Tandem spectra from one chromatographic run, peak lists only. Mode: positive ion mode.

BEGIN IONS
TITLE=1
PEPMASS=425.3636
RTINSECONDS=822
87.914 3
104.940 3
123.065 3
133.126 3
149.135 4
150.102 3
165.093 13
175.003 4
175.022 3
175.114 3
185.007 3
187.125 4
197.038 3
252.142 3
266.153 3
348.843 3
421.675 3
425.363 100
END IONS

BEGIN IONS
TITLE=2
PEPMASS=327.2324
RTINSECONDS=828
124.136 12
148.986 10
192.876 17
212.880 16
220.871 10
230.865 13
233.893 14
235.890 13
240.870 13
241.215 10
251.917 15
261.891 16
263.894 12
269.161 11
284.288 13
325.220 12
325.325 10
327.232 100
END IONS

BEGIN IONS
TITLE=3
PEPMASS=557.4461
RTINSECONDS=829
107.074 14
109.099 15
146.075 13
154.864 16
165.092 14
175.151 13
220.180 14
235.160 14
256.099 17
269.895 14
282.290 16
327.198 14
405.425 16
429.317 15
432.337 14
447.336 14
511.366 14
557.440 100
END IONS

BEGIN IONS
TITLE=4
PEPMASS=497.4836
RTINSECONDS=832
97.103 9
108.057 9
160.074 17
165.092 8
168.035 8
198.074 8
198.147 9
200.924 9
203.122 10
220.248 8
293.210 9
321.874 10
346.215 10
373.253 9
386.018 10
422.368 9
424.445 8
497.487 100
END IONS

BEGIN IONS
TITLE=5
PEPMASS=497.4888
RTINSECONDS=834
101.074 7
110.081 7
120.907 8
145.094 8
160.067 7
181.160 7
189.095 7
196.207 7
199.158 6
257.112 7
361.217 7
366.214 7
397.269 8
437.365 7
460.498 8
495.826 7
495.857 7
497.488 100
END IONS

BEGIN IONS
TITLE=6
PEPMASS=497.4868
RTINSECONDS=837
117.071 8
121.103 9
143.013 7
161.139 7
170.022 8
196.079 7
199.032 8
249.732 9
283.202 7
302.217 7
319.959 8
395.326 7
400.325 7
458.329 7
464.691 7
483.159 8
495.566 7
497.485 100
END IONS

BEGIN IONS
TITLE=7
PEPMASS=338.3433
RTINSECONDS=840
139.111 7
142.128 12
143.085 8
156.143 8
163.129 7
166.980 7
169.106 7
177.055 7
198.186 7
219.008 8
223.072 6
232.109 6
257.118 6
270.290 6
284.304 7
297.337 8
320.326 7
338.346 100
END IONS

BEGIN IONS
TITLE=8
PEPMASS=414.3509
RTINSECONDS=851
119.083 8
133.098 5
135.089 7
135.114 5
150.068 23
151.077 100
152.079 8
165.094 9
174.995 6
176.085 8
189.091 6
191.108 18
192.115 9
205.119 6
231.141 8
349.329 8
399.319 6
414.352 13
END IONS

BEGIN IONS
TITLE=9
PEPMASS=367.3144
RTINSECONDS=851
148.119 11
149.136 11
168.024 14
173.111 19
177.054 12
183.183 22
185.112 22
186.162 15
187.125 100
188.127 26
199.126 19
200.127 14
213.140 12
238.128 12
327.229 27
328.232 24
349.320 13
367.314 92
END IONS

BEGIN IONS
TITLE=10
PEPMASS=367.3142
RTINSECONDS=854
109.103 9
145.028 17
160.098 9
161.060 11
172.099 9
173.109 26
177.054 21
183.191 8
185.109 26
186.122 12
187.125 64
188.127 18
199.124 13
211.134 9
214.144 12
327.237 18
328.234 13
367.313 100
END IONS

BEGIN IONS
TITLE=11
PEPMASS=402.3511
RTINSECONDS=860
119.091 9
125.906 7
133.068 8
136.055 26
137.061 100
138.069 38
139.071 13
149.060 9
149.094 7
150.068 22
163.075 25
164.086 10
177.093 72
178.093 20
191.106 14
205.118 7
276.215 7
402.354 60
END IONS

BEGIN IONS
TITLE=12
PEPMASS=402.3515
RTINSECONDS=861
108.058 9
109.066 10
121.071 12
123.046 7
135.082 6
136.054 39
137.061 100
138.069 24
149.065 7
149.099 15
150.069 20
163.079 15
177.091 91
178.094 8
191.111 10
248.196 6
284.261 6
402.348 49
END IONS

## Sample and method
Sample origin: Homo sapiens
Instrument: maXis
Study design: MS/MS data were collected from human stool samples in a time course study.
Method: maXis instrument, MS/MS
Material: stool
Project: Human Stool Study from Human Stool
